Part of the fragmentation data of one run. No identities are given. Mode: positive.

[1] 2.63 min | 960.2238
339.1841 67
340.1855 13
341.1973 65
342.2011 14
343.2148 11
357.1964 3
644.0128 100
645.0132 16

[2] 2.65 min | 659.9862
325.2042 6
327.1884 7
339.1848 16
340.1884 10
341.1981 100
342.1989 24
343.1726 6
343.2130 50
344.2189 6
345.2260 6
355.1772 23
355.2120 21
356.2190 13
357.1945 23
359.1486 5
359.2022 6
602.0176 11
622.0294 8

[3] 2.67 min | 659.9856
310.0960 5
327.2191 9
339.1828 42
340.1993 7
341.1981 100
342.2058 33
343.2149 41
345.2331 8
355.1765 11
355.2148 32
356.2153 6
357.1931 15
359.2149 9
484.8408 5
622.0315 11

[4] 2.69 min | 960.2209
325.2026 5
339.1813 51
340.1859 11
341.1977 47
342.1989 11
343.2117 10
357.1951 7
358.1951 4
644.0092 100
645.0137 14
646.0167 4

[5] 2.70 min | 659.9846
324.8886 6
325.2064 7
327.2166 12
339.1824 17
341.1981 100
342.1965 19
343.1774 12
343.2181 36
344.2240 6
345.2260 7
353.1662 5
355.1834 19
355.2130 17
356.1812 9
356.2195 9
357.1967 27
358.1968 6
602.0219 8

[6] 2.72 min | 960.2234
325.2029 4
337.1619 4
339.1855 61
340.1862 15
341.1989 68
342.2008 14
343.2151 11
357.1902 5
358.1949 3
622.0325 3
644.0112 100
645.0149 21

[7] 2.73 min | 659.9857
309.2170 6
325.2091 6
327.2187 14
339.1823 20
340.1895 9
341.1977 100
342.1989 22
343.2142 45
345.2222 14
355.1791 14
355.2133 17
356.2142 11
357.1569 5
357.1944 16
359.1755 5
372.8649 5
602.0275 6
622.0314 9

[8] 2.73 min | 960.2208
325.2002 5
339.1824 69
340.1863 23
341.1987 57
342.2031 15
343.2146 9
344.2149 4
357.1980 12
644.0131 100
645.0166 14

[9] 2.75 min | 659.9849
325.2018 13
327.2104 7
339.1822 28
340.1862 6
341.1978 100
342.2007 12
343.2158 32
344.2166 7
345.1868 8
345.2273 12
355.1825 15
355.2156 35
356.1768 7
356.2171 9
357.1947 25
359.2129 7
602.0320 12
622.0302 7

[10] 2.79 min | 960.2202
325.2009 5
339.1831 79
340.1892 20
341.1979 71
342.1985 13
343.2139 6
357.1935 10
622.0239 3
644.0095 100
645.0134 20

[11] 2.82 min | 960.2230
325.2038 3
339.1836 63
340.1826 11
341.1971 52
342.2019 11
343.2109 11
357.1928 10
622.0367 3
644.0117 100
645.0167 13

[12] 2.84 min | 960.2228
279.1954 4
325.2091 5
339.1831 77
340.1873 17
341.1971 54
342.1993 9
343.2112 7
357.1954 6
644.0131 100
645.0107 15

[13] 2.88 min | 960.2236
339.1845 57
340.1867 9
341.1978 54
342.2012 14
343.2113 11
344.2256 3
357.1968 8
644.0117 100
645.0135 11

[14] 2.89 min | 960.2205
339.1822 52
340.1879 24
341.1969 57
342.2011 18
343.2104 6
357.1940 10
359.2161 3
644.0112 100
645.0156 17

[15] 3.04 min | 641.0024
323.1825 13
325.1654 5
325.2025 80
326.2013 8
327.2182 100
328.2212 16
339.1859 30
340.1867 17
341.1979 43
343.2129 6
602.0203 21
603.0210 8
622.0262 7
641.0013 5

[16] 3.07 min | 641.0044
323.1879 5
325.2012 88
326.2040 13
327.2187 100
328.2173 14
339.1409 6
339.1809 42
340.1909 4
341.1978 43
343.2117 6
399.2047 6
447.0536 4
472.8281 5
582.0223 4
602.0208 30
603.0257 5
622.0287 12

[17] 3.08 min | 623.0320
269.9218 4
289.9295 6
331.9431 10
351.9503 7
353.9466 5
373.9567 4
393.9629 17
413.9707 12
415.9664 11
455.9824 16
457.9779 4
475.9897 17
477.9847 33
478.9836 4
540.0043 88
541.0064 10
558.0157 27
623.0319 100

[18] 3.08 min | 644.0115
195.0187 5
325.2022 48
326.2051 13
327.1478 4
327.2189 100
328.2200 19
339.1796 18
340.1873 6
341.2004 21
342.1973 7
343.2139 10
345.2367 5
392.8806 5
540.0134 5
582.0232 8
602.0201 24
622.0278 6
644.0129 65

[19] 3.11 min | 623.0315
269.9230 4
289.9303 5
331.9441 10
351.9505 6
353.9463 3
393.9627 15
395.9597 4
413.9702 11
415.9653 11
455.9830 15
457.9770 5
475.9890 18
477.9847 30
540.0047 78
541.0052 8
558.0152 26
623.0316 100

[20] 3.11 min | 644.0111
268.9270 3
309.9341 4
323.1788 5
325.2039 51
326.2072 14
327.2176 100
328.2249 20
329.2294 5
339.1834 14
340.1885 6
341.2005 22
342.2175 4
343.2082 8
471.1590 3
494.1045 4
532.8502 3
602.0276 20
644.0104 37

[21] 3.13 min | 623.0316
287.9344 4
289.9301 8
331.9425 11
351.9501 8
393.9626 22
395.9601 4
413.9699 13
415.9667 14
455.9824 19
457.9788 6
475.9892 21
477.9855 34
478.9847 4
540.0037 92
541.0078 11
558.0150 31
559.0187 4
623.0323 100

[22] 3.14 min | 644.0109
90.9438 4
309.2061 12
325.2039 49
326.2038 19
327.1398 4
327.2181 100
328.2198 20
329.1588 4
339.1816 19
340.1936 5
341.1973 28
342.2001 7
343.2103 7
369.9622 4
602.0214 16
617.9781 4
622.0370 5
644.0078 47

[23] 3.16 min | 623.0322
289.9300 5
290.9140 4
291.9257 4
331.9435 11
351.9504 6
353.9462 4
393.9635 19
395.9600 4
413.9705 13
415.9660 12
455.9821 18
457.9790 6
475.9888 19
477.9848 34
540.0040 86
541.0065 10
558.0140 28
623.0316 100

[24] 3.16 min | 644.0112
280.9707 4
325.2018 45
326.2043 20
327.1778 8
327.2185 100
328.2261 12
329.2265 6
339.1824 21
341.1985 18
342.2033 5
343.2096 8
357.1945 6
523.0603 4
540.0098 4
561.9993 4
602.0277 16
622.0341 6
644.0107 27

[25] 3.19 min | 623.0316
269.9229 4
289.9309 5
291.9265 4
331.9438 10
351.9509 7
353.9456 4
393.9627 20
395.9596 4
413.9700 12
415.9669 11
455.9824 17
457.9810 6
475.9899 18
477.9854 35
540.0041 84
541.0071 10
558.0154 28
623.0325 100

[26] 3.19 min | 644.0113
132.9623 4
194.9193 5
325.2021 57
326.2063 11
327.2182 100
328.2240 16
339.1767 13
340.1909 7
341.1694 5
341.1993 31
343.2137 8
380.8834 5
582.0154 7
602.0222 17
622.0272 6
644.0103 68

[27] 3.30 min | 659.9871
323.1827 5
325.2043 11
327.2177 6
328.2217 5
339.1838 13
340.1883 12
341.1999 100
342.2025 19
343.2128 29
354.8353 5
355.1811 9
355.2121 13
357.1969 25
358.1981 9
359.2104 7
360.2047 5
602.0245 6
622.0286 7

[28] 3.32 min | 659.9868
327.2201 22
328.2098 5
339.1803 24
340.1858 11
341.1538 6
341.1988 100
342.2051 29
343.2097 23
344.2110 8
345.2364 6
355.1802 19
355.2166 15
356.1829 7
357.1924 37
359.2059 6
622.0201 6

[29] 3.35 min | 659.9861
327.2107 10
339.1818 14
341.1994 100
342.2018 16
343.1847 7
343.2126 27
344.2184 12
345.2242 7
346.1901 5
348.9132 5
355.1800 12
355.2165 14
356.1850 7
356.2176 6
357.1973 19
359.2071 6
360.2150 6
622.0325 6

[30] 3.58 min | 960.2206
226.9328 5
325.2065 3
339.1823 51
340.1857 16
341.2002 62
342.2062 14
343.2107 7
344.2208 4
345.2264 4
357.1982 12
644.0138 100
645.0062 8

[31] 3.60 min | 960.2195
226.9304 3
339.1841 77
340.1871 12
341.1978 68
342.2077 19
343.2129 11
357.1924 7
358.1920 3
585.2950 3
644.0117 100
644.0968 4
645.0167 16
646.0118 6

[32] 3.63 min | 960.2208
323.1854 3
325.2026 3
339.1829 61
340.1831 16
341.1988 64
342.2025 13
343.2127 10
345.2367 3
357.1936 8
358.2011 3
644.0124 100
645.0195 13

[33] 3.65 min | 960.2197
339.1837 47
340.1866 13
341.1995 56
342.2031 12
343.2105 8
357.1993 5
644.0123 100
645.0192 11

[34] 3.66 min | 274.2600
84.9238 5
95.0532 7
106.0548 11
107.0586 4
158.9040 10
174.8839 4
177.1071 4
194.9177 5
210.9279 4
230.2265 4
230.9401 4
256.2488 15
257.2496 6
274.2592 100

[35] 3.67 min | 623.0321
289.9306 6
290.9131 4
331.9431 10
351.9507 8
353.9460 4
393.9633 19
395.9586 4
413.9699 11
415.9651 12
455.9827 16
457.9776 5
475.9893 19
477.9843 34
540.0038 85
541.0070 9
558.0146 26
623.0319 100

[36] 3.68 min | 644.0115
296.2393 5
323.1884 8
325.2039 39
326.2050 12
327.2182 100
328.2212 29
339.1857 31
340.1846 9
341.1979 29
342.2136 4
343.2155 6
387.1975 4
419.1673 4
502.4962 5
582.0206 8
602.0227 21
622.0309 4
644.0082 42

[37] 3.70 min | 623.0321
289.9302 5
290.9137 4
331.9432 10
351.9510 6
373.9545 4
393.9639 19
395.9591 4
413.9705 13
415.9670 11
455.9821 19
457.9763 6
475.9908 18
477.9861 31
478.9848 4
540.0041 84
541.0068 11
558.0150 29
623.0323 100

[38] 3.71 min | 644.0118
158.9429 4
288.9469 5
323.1864 6
325.2035 40
326.2057 14
327.2180 100
328.2242 20
329.2281 6
339.1833 36
340.1891 5
341.1976 35
342.2015 11
343.2108 12
602.0275 17
644.0090 41

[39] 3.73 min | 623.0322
289.9300 6
331.9432 10
351.9501 6
353.9456 4
393.9633 20
413.9704 11
415.9663 9
455.9830 15
457.9799 5
475.9885 16
477.9848 28
478.9834 4
540.0037 82
541.0065 10
558.0154 28
623.0312 100

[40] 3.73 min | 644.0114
280.2491 5
325.1667 6
325.2004 50
326.2064 22
327.2186 100
328.2233 31
329.2440 6
339.1849 18
341.1989 41
342.2026 10
343.2087 10
345.2303 5
500.4785 6
502.4976 7
539.9918 6
582.0146 8
602.0330 11
644.0109 95

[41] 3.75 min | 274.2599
84.9245 13
88.0431 14
106.0563 5
158.9055 9
230.2307 9
255.0877 4
256.2474 35
257.2522 8
274.2600 100

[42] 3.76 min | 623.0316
289.9287 6
290.9137 4
331.9427 10
333.9404 4
351.9502 7
353.9467 4
373.9553 4
393.9636 20
413.9702 15
415.9660 13
455.9821 18
457.9792 6
475.9895 20
477.9850 36
540.0037 93
541.0065 11
558.0148 30
623.0321 100

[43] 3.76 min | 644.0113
264.2490 4
289.0627 4
325.2056 33
326.2083 7
327.2173 100
328.1781 6
328.2205 26
339.1857 16
340.1809 4
341.1971 42
342.2037 9
343.2135 17
520.5148 4
558.4537 4
602.0183 12
644.0107 35

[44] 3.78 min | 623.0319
287.9338 4
289.9300 5
329.9459 4
331.9428 10
351.9500 9
393.9641 18
395.9592 4
413.9697 12
415.9664 12
455.9819 18
457.9771 5
475.9894 20
477.9860 31
478.9864 4
540.0038 84
541.0058 9
558.0154 29
623.0316 100

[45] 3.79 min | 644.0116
223.0796 5
309.2047 5
325.2035 62
326.2096 17
327.1667 6
327.2178 100
328.2226 27
329.2274 8
339.1835 24
341.1989 25
342.2059 7
343.2156 5
357.1929 5
420.1317 6
500.4770 6
571.0181 5
602.0245 15
644.0114 31

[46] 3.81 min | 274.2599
70.0303 3
84.9256 5
88.0439 4
98.9537 2
106.0553 6
140.8906 3
145.0745 3
158.9079 5
200.1373 2
210.9345 2
254.2323 3
256.2495 24
257.2510 5
274.2598 100

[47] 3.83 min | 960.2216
337.1683 4
339.1846 51
340.1915 12
341.1988 41
342.2024 9
343.2133 9
357.1944 10
644.0114 100
645.0211 15
646.0095 4
792.2525 3

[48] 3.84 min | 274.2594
84.9275 5
88.0424 10
102.0601 5
106.0598 4
108.0622 3
128.0340 2
158.9033 6
186.8978 3
187.0889 2
212.9272 5
230.2315 5
250.9248 3
254.2320 6
256.2502 16
257.2565 6
274.2610 100

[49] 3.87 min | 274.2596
70.0290 6
79.0189 4
84.9260 11
88.0418 5
100.0459 9
106.0558 7
107.0589 4
140.8904 5
158.0861 4
158.9066 4
230.2288 6
254.2340 7
255.2346 4
256.2484 12
272.2413 4
274.2596 100

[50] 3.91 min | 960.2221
325.2020 8
337.1737 4
339.1826 69
340.1863 9
341.1514 5
341.1986 59
342.1972 13
343.2110 10
357.1938 14
502.0125 4
644.0099 100
645.0168 15
855.8427 3

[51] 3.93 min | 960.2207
252.9780 5
260.0891 4
325.2032 4
339.1821 68
340.1834 15
341.1980 60
342.2021 14
343.2210 15
355.2131 6
357.1925 14
385.2270 4
644.0104 100
645.0187 18

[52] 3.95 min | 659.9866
262.9050 6
325.2050 9
327.2213 10
328.2210 8
339.1811 21
340.1827 8
341.2000 100
342.2022 24
343.1768 10
343.2137 36
344.2168 14
345.1820 6
345.2320 9
355.1803 12
355.2176 18
357.1945 12
602.0250 8
622.0413 7

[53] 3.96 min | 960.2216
258.8709 4
325.2021 6
326.2100 4
339.1839 61
339.2870 3
340.1862 21
341.1990 61
342.1965 8
343.2129 11
357.1898 9
397.1582 4
644.0094 100
645.0154 20
724.8610 3
792.7274 4

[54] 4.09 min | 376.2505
98.9449 2
130.9742 5
148.9875 4
149.0308 1
188.8961 2
209.1089 6
218.1115 3
275.1622 4
292.1896 11
293.1711 9
294.1725 2
302.1746 14
303.1776 2
330.9072 1
339.1844 3
358.2376 3
374.1894 2
376.2511 100

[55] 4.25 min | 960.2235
325.2010 4
326.2010 4
327.2195 4
338.1710 4
339.1837 74
340.1833 5
341.1991 56
342.2115 7
343.2125 13
357.1945 8
372.9017 4
622.0218 4
644.0145 100
645.0212 13

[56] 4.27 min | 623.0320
289.9290 5
331.9432 9
351.9506 6
353.9463 4
393.9626 17
413.9695 11
415.9659 10
455.9825 15
457.9785 4
475.9888 17
477.9854 29
540.0037 82
541.0057 9
558.0153 26
623.0315 100

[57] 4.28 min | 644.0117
304.9083 7
325.2051 56
326.2063 10
327.2181 100
328.2239 25
329.2289 8
339.1845 27
340.1813 6
341.2006 20
342.2074 7
343.2114 8
500.4898 8
518.4833 7
520.4952 6
602.0199 19
603.0225 6
622.0284 7
644.0107 50

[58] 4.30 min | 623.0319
289.9306 5
331.9431 9
351.9510 7
353.9467 3
393.9630 17
395.9585 4
413.9700 11
415.9655 11
455.9818 15
457.9785 5
475.9890 16
477.9844 31
478.9851 4
540.0039 80
541.0068 9
558.0156 26
623.0315 100

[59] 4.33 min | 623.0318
269.9226 4
289.9322 6
331.9427 10
351.9512 7
353.9463 4
373.9556 4
393.9630 17
395.9569 4
413.9698 12
415.9651 11
455.9823 16
457.9790 5
475.9889 18
477.9842 31
540.0038 83
541.0073 10
558.0148 26
623.0317 100

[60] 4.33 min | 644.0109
264.2530 9
309.1916 7
325.2043 59
326.2068 18
327.2181 100
328.2224 25
329.1942 5
339.1806 25
341.1974 26
342.1993 20
343.2092 9
417.1910 6
480.9870 6
508.8275 5
518.4884 9
602.0146 11
622.0328 8
644.0138 49

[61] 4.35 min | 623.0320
269.9224 4
289.9296 7
290.9130 4
331.9432 9
351.9503 7
353.9446 4
393.9634 16
413.9698 11
415.9662 11
455.9821 18
457.9788 4
475.9894 17
477.9851 30
478.9839 4
540.0034 78
541.0073 9
558.0162 28
623.0312 100

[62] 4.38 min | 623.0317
289.9304 5
290.9145 4
331.9425 10
351.9513 7
353.9475 4
393.9627 17
395.9578 4
413.9713 11
415.9667 11
455.9823 16
457.9782 6
475.9902 17
477.9853 32
540.0037 80
541.0049 10
558.0154 26
623.0316 100

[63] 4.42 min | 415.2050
91.0216 4
107.0559 9
119.0570 100
120.0597 11
133.0382 3
135.0542 16

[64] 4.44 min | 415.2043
91.0227 7
119.0572 100
120.0610 8
129.0278 4
133.0379 10
135.0545 17
334.8839 3

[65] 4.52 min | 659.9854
325.1944 4
339.1853 16
340.1846 10
341.2018 100
342.2035 27
343.2131 14
344.2158 5
345.1645 5
345.2269 6
355.2168 10
356.2079 4
357.1982 6
359.2053 4
359.2426 4
622.0297 5

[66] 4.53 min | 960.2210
339.1833 41
340.1881 12
341.1972 67
342.1988 14
357.1964 5
358.2007 3
644.0102 100
645.0141 13

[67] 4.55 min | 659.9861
223.0732 3
325.1934 4
339.1836 15
340.1879 7
341.1995 100
342.2055 39
343.1827 8
343.2128 14
344.2056 4
345.2252 5
355.1774 8
355.2159 8
356.2148 5
357.1874 5
359.1704 4
374.8710 3
480.7800 4
531.1080 4

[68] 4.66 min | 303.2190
79.0207 40
81.0358 62
105.0394 52
107.0563 63
119.0564 70
121.0740 50
131.0588 42
133.0747 82
145.0754 100
147.0900 56
157.0771 61
159.0927 73
161.0732 57
161.1115 44
163.0897 41
171.0940 49
175.0901 45
284.2809 74

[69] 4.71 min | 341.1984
84.9242 6
114.9780 7
131.0585 7
142.9472 6
143.0680 10
149.0729 6
159.0921 9
162.8981 7
184.9261 6
192.8516 6
232.9471 6
258.9301 6
339.1825 12
341.1969 100

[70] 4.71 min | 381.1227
115.9290 5
145.0730 3
224.9232 3
232.9084 4
264.2559 4
317.0200 3
339.1837 15
340.1902 3
341.2014 8
342.2029 4
373.9539 4
381.1226 100

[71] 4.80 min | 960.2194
323.1787 3
337.1653 3
339.1815 69
340.1880 17
341.1980 37
342.2018 8
343.2136 10
357.1937 25
359.2094 3
622.0275 4
644.0127 100
645.0129 16

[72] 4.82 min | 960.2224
339.1833 67
340.1858 20
341.1973 9
357.1945 15
358.1885 3
644.0119 100
645.0164 14

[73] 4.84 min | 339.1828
131.0583 6
147.0873 4
173.1109 4
202.9531 5
244.8965 4
296.3255 4
339.1823 100

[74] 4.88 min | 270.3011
79.0201 1
98.9486 1
102.0970 3
103.1006 1
119.0558 1
123.0565 1
130.9740 1
144.0728 1
145.0733 2
157.0793 1
159.0928 1
161.1125 1
171.0919 2
184.1846 2
186.2004 27
187.2044 3
226.2300 2
270.3011 100

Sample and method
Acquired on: maXis
Run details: run type: blank; method: C18 reverse phase, ESI positive, maXis
Study: Sarcophyton coral samples from Palau
MassIVE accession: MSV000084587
